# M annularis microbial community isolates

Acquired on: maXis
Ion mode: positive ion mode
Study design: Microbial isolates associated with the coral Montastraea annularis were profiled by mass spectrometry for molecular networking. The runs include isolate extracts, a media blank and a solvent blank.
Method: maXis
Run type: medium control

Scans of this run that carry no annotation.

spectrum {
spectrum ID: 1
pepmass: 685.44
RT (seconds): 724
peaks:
[129.95:321]
[135.01:311]
[243.94:326]
[273.41:280]
[422.81:249]
[429.09:249]
[466.84:275]
[529.42:254]
[602.84:270]
[641.94:306]
[647.22:280]
[673.08:295]
[683.43:270]
[685.43:1000]
}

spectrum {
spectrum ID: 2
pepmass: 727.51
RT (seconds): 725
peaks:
[215.15:479]
[336.72:389]
[371.17:340]
[521.06:340]
[638.82:375]
[662.26:368]
[678.78:375]
[682.81:361]
[683.13:444]
[686.44:521]
[686.56:375]
[701.06:375]
[727.50:1000]
[727.65:368]
}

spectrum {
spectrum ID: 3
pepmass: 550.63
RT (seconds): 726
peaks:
[197.97:392]
[208.90:292]
[215.03:323]
[226.96:377]
[240.92:346]
[253.10:469]
[301.26:315]
[323.85:308]
[369.14:285]
[385.16:323]
[477.13:369]
[548.33:354]
[550.36:354]
[550.63:1000]
}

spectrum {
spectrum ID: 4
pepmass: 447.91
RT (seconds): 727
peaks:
[171.56:398]
[193.00:447]
[220.13:427]
[226.95:1000]
[242.94:456]
[243.95:796]
[245.00:427]
[311.14:524]
[311.93:408]
[378.96:476]
[384.85:408]
[445.28:427]
[445.80:437]
[446.28:515]
}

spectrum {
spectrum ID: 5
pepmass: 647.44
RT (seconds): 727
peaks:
[125.41:340]
[132.99:375]
[226.96:375]
[256.08:403]
[312.87:465]
[352.88:361]
[446.92:312]
[447.91:368]
[448.91:306]
[515.90:306]
[578.50:396]
[645.49:465]
[647.43:1000]
[647.49:424]
}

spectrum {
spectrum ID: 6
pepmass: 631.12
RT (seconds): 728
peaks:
[118.97:262]
[158.96:663]
[226.95:1000]
[265.97:308]
[293.44:256]
[362.93:558]
[430.92:750]
[489.88:285]
[541.81:297]
[596.82:273]
[629.08:308]
[631.11:878]
[631.35:262]
[631.43:599]
}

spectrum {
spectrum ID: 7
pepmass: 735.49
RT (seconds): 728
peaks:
[165.11:360]
[199.31:257]
[226.95:1000]
[259.09:257]
[329.87:263]
[362.93:280]
[551.96:274]
[556.78:314]
[658.38:263]
[665.59:320]
[686.29:292]
[733.49:423]
[733.54:531]
[735.49:623]
}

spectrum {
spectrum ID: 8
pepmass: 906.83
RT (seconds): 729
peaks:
[158.96:276]
[200.96:294]
[226.95:1000]
[229.15:300]
[257.16:306]
[362.92:482]
[520.79:259]
[578.77:282]
[614.83:306]
[630.88:271]
[807.17:312]
[814.75:271]
[834.78:265]
[855.39:312]
}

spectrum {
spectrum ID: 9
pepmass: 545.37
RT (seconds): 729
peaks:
[135.01:237]
[226.95:355]
[227.96:311]
[323.32:274]
[345.91:244]
[369.71:289]
[381.29:304]
[411.12:319]
[456.84:355]
[543.34:304]
[543.39:852]
[545.37:1000]
[545.40:311]
[545.46:326]
}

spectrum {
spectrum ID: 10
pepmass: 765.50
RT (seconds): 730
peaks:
[226.95:722]
[306.91:593]
[329.89:509]
[362.94:519]
[443.88:565]
[498.90:861]
[565.24:454]
[663.79:454]
[695.28:472]
[696.63:546]
[720.78:444]
[763.47:787]
[765.48:621]
[765.53:1000]
}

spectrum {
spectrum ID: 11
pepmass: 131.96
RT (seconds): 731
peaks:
[103.96:266]
[105.07:288]
[121.97:367]
[130.16:1000]
[130.22:94]
}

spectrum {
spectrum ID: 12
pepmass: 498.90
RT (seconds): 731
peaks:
[158.96:568]
[226.95:1000]
[231.07:315]
[294.95:442]
[298.95:219]
[331.97:223]
[334.72:223]
[362.93:393]
[428.89:228]
[430.91:223]
[455.13:223]
[496.31:219]
[496.35:214]
[496.83:354]
}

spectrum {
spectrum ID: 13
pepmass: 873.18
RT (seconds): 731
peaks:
[129.99:513]
[226.96:982]
[265.97:487]
[397.24:434]
[580.79:389]
[709.77:407]
[738.79:416]
[804.70:522]
[805.76:460]
[825.78:389]
[837.74:487]
[844.10:434]
[871.18:1000]
[873.17:637]
}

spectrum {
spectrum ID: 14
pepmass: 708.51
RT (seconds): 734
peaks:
[259.17:467]
[340.91:457]
[370.91:467]
[388.24:562]
[420.82:514]
[495.26:695]
[496.28:543]
[551.32:552]
[644.31:619]
[663.46:1000]
[705.14:476]
[705.47:590]
[705.51:1000]
[708.51:609]
}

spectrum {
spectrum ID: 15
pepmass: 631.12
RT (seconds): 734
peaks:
[158.97:493]
[199.09:286]
[224.62:370]
[226.95:721]
[362.93:818]
[384.85:305]
[430.91:1000]
[515.29:377]
[519.16:305]
[629.35:286]
[630.89:513]
[630.95:351]
[631.11:409]
[631.44:584]
}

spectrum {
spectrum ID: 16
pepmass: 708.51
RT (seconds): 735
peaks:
[175.96:390]
[197.98:377]
[226.95:507]
[397.25:370]
[439.20:377]
[440.20:589]
[475.81:370]
[495.27:781]
[551.34:527]
[607.40:514]
[663.46:1000]
[664.45:753]
[697.80:343]
[708.50:740]
}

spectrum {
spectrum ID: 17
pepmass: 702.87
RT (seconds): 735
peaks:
[158.49:302]
[158.96:428]
[226.95:905]
[294.93:270]
[322.87:243]
[362.93:550]
[420.83:222]
[430.91:1000]
[431.91:249]
[495.27:487]
[498.90:302]
[542.80:222]
[669.46:291]
[702.47:296]
}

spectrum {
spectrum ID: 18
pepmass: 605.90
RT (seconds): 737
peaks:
[129.99:494]
[175.95:483]
[199.00:655]
[226.95:598]
[279.50:460]
[286.12:506]
[355.07:563]
[373.21:494]
[406.96:506]
[515.94:494]
[542.33:483]
[602.51:609]
[603.40:1000]
[604.40:598]
}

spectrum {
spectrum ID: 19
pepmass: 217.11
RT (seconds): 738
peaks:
[132.08:255]
[195.00:303]
[200.92:214]
[217.11:1000]
}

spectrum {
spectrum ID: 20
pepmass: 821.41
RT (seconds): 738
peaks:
[161.11:398]
[218.04:313]
[226.95:488]
[344.57:361]
[362.94:380]
[366.00:307]
[371.18:295]
[559.32:283]
[571.12:343]
[604.43:307]
[685.43:1000]
[722.23:283]
[725.28:313]
[821.60:361]
}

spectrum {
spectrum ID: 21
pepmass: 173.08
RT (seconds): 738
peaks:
[122.10:516]
[123.80:253]
[135.61:484]
[148.98:421]
[156.08:326]
[157.09:295]
[159.11:1000]
[160.10:400]
[167.31:474]
[171.10:453]
[173.08:989]
}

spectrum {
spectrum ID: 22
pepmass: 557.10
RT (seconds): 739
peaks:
[158.96:491]
[216.92:1000]
[226.95:848]
[240.92:652]
[262.90:411]
[352.89:420]
[430.92:393]
[444.87:428]
[467.12:393]
[472.28:455]
[508.24:491]
[554.87:473]
[555.38:473]
[557.09:393]
}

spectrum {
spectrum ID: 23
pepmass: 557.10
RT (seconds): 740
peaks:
[174.94:485]
[216.92:901]
[226.96:1000]
[308.92:485]
[347.38:505]
[348.89:465]
[357.16:456]
[420.88:634]
[444.88:495]
[477.87:465]
[554.38:762]
[554.87:772]
[557.10:673]
[557.43:584]
}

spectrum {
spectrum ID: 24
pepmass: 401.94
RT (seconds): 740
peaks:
[119.12:379]
[129.99:388]
[158.96:371]
[197.98:1000]
[198.96:354]
[223.45:509]
[247.02:431]
[266.96:586]
[277.98:379]
[292.96:371]
[399.22:595]
[400.31:414]
[400.38:396]
[402.26:509]
}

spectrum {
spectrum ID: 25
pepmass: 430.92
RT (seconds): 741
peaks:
[117.09:72]
[158.97:299]
[202.00:61]
[226.95:1000]
[226.99:87]
[227.96:83]
[294.94:117]
[312.19:63]
[320.87:75]
[322.87:63]
[342.88:61]
[371.17:63]
[431.28:68]
[431.30:69]
}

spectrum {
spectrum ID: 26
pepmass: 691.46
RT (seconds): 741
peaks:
[112.08:281]
[226.96:298]
[243.94:398]
[262.91:269]
[382.84:287]
[556.86:287]
[621.22:287]
[622.46:275]
[645.52:275]
[687.44:275]
[688.46:479]
[689.51:456]
[691.19:281]
[691.51:1000]
}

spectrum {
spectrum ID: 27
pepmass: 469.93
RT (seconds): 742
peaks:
[158.96:225]
[173.08:255]
[226.95:348]
[254.12:186]
[259.11:294]
[265.96:1000]
[266.98:211]
[318.79:260]
[333.95:235]
[350.91:196]
[379.94:221]
[434.27:177]
[467.30:211]
[468.30:206]
}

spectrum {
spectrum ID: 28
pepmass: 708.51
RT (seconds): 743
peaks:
[158.96:656]
[163.04:495]
[364.94:473]
[393.84:495]
[495.27:613]
[496.27:720]
[595.81:495]
[626.92:538]
[663.45:667]
[664.46:473]
[705.46:1000]
[706.48:709]
[706.52:688]
[708.50:731]
}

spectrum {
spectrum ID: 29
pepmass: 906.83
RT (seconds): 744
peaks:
[140.47:389]
[211.09:311]
[214.12:311]
[226.95:1000]
[309.98:258]
[456.51:270]
[469.97:281]
[500.89:263]
[587.20:270]
[592.22:263]
[596.81:251]
[634.87:449]
[664.70:263]
[841.77:317]
}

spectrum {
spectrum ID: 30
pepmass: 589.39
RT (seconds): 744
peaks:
[140.96:462]
[197.98:538]
[203.92:516]
[213.01:462]
[229.10:484]
[246.98:441]
[265.95:452]
[281.91:484]
[287.97:538]
[554.87:559]
[586.44:516]
[587.49:473]
[589.39:1000]
[589.43:538]
}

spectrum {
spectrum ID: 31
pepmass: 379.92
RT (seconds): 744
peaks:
[101.09:406]
[107.96:658]
[158.97:1000]
[167.25:342]
[175.95:360]
[242.01:541]
[243.94:342]
[243.96:478]
[245.13:396]
[293.95:414]
[311.93:496]
[312.14:360]
[360.04:406]
[377.19:351]
}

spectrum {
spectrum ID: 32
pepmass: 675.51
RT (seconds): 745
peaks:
[130.00:648]
[135.01:539]
[147.01:714]
[158.97:1000]
[195.15:583]
[226.96:571]
[247.50:561]
[265.97:780]
[270.98:604]
[271.05:561]
[331.91:539]
[345.98:593]
[675.45:989]
[675.51:923]
}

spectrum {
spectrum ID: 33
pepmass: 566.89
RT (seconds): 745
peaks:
[158.96:662]
[226.76:331]
[226.95:831]
[227.96:338]
[260.88:266]
[260.94:299]
[294.93:909]
[362.93:1000]
[369.87:266]
[430.92:604]
[563.36:266]
[564.38:325]
[566.62:266]
[566.66:299]
}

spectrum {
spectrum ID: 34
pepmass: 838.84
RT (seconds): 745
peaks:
[155.10:500]
[226.95:1000]
[242.93:432]
[369.85:315]
[430.91:580]
[567.93:358]
[672.31:426]
[702.86:871]
[717.85:321]
[736.74:327]
[835.60:327]
[838.50:315]
[838.57:340]
[838.60:401]
}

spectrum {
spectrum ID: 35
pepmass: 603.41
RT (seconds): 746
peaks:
[158.96:670]
[197.97:500]
[244.86:406]
[262.88:462]
[265.95:406]
[356.94:443]
[362.82:538]
[471.77:557]
[474.81:406]
[488.87:453]
[545.34:434]
[600.39:406]
[601.47:594]
[603.40:1000]
}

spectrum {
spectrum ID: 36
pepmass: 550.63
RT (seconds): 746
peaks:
[148.09:245]
[226.96:286]
[240.91:373]
[265.96:326]
[272.60:230]
[281.94:204]
[350.73:271]
[482.27:199]
[500.36:199]
[517.34:271]
[540.09:219]
[547.26:194]
[548.85:469]
[550.63:1000]
}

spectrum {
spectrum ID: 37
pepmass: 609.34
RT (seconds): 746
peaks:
[129.99:460]
[135.01:600]
[199.00:490]
[226.95:450]
[281.06:500]
[335.95:510]
[412.78:470]
[606.38:760]
[606.43:870]
[606.89:830]
[607.39:490]
[609.34:1000]
[609.42:460]
[609.50:760]
}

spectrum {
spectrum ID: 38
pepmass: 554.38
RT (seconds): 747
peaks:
[106.95:328]
[122.05:469]
[131.07:453]
[158.96:531]
[205.84:375]
[240.93:391]
[265.98:375]
[284.91:359]
[303.89:344]
[354.89:336]
[518.83:398]
[551.37:430]
[551.63:438]
[554.37:1000]
}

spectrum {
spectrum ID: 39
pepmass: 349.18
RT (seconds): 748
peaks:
[158.99:590]
[216.94:402]
[265.11:333]
[281.02:385]
[307.16:256]
[330.06:205]
[346.23:385]
[347.13:402]
[347.22:350]
[347.28:231]
[347.36:350]
[349.18:1000]
[349.22:359]
[349.26:85]
}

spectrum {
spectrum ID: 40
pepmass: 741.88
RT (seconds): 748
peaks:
[114.80:386]
[129.99:378]
[139.91:420]
[150.99:420]
[158.97:487]
[173.07:428]
[226.95:1000]
[296.69:529]
[402.84:370]
[481.83:487]
[517.37:403]
[671.36:412]
[721.82:445]
[725.22:445]
}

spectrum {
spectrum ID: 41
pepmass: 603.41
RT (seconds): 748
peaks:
[223.93:341]
[226.95:876]
[265.96:946]
[333.95:388]
[359.89:388]
[401.94:349]
[465.21:349]
[469.35:341]
[469.92:496]
[515.80:341]
[599.86:426]
[601.47:419]
[603.42:1000]
[603.75:341]
}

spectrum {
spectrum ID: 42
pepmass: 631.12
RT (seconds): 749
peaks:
[122.09:320]
[158.96:376]
[183.67:340]
[215.16:289]
[226.95:726]
[289.91:467]
[322.79:269]
[362.93:1000]
[363.93:274]
[430.92:975]
[498.90:355]
[628.43:284]
[630.95:467]
[631.12:300]
}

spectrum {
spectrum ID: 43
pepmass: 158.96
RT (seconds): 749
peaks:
[104.46:506]
[106.85:338]
[117.97:390]
[123.97:364]
[125.85:390]
[131.06:675]
[146.08:1000]
[146.76:104]
[159.10:545]
}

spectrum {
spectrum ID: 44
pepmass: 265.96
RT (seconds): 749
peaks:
[129.99:1000]
[130.00:359]
[132.99:366]
[160.98:310]
[195.09:275]
[225.14:310]
[227.28:218]
[235.12:260]
[235.14:260]
[248.14:359]
[254.86:197]
[264.20:338]
[266.19:260]
[266.26:176]
}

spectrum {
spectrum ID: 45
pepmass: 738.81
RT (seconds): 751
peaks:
[400.86:527]
[430.92:505]
[469.93:452]
[513.23:452]
[565.84:581]
[605.90:871]
[627.82:495]
[646.76:516]
[670.31:527]
[670.77:581]
[687.29:570]
[691.81:1000]
[735.48:634]
[738.51:828]
}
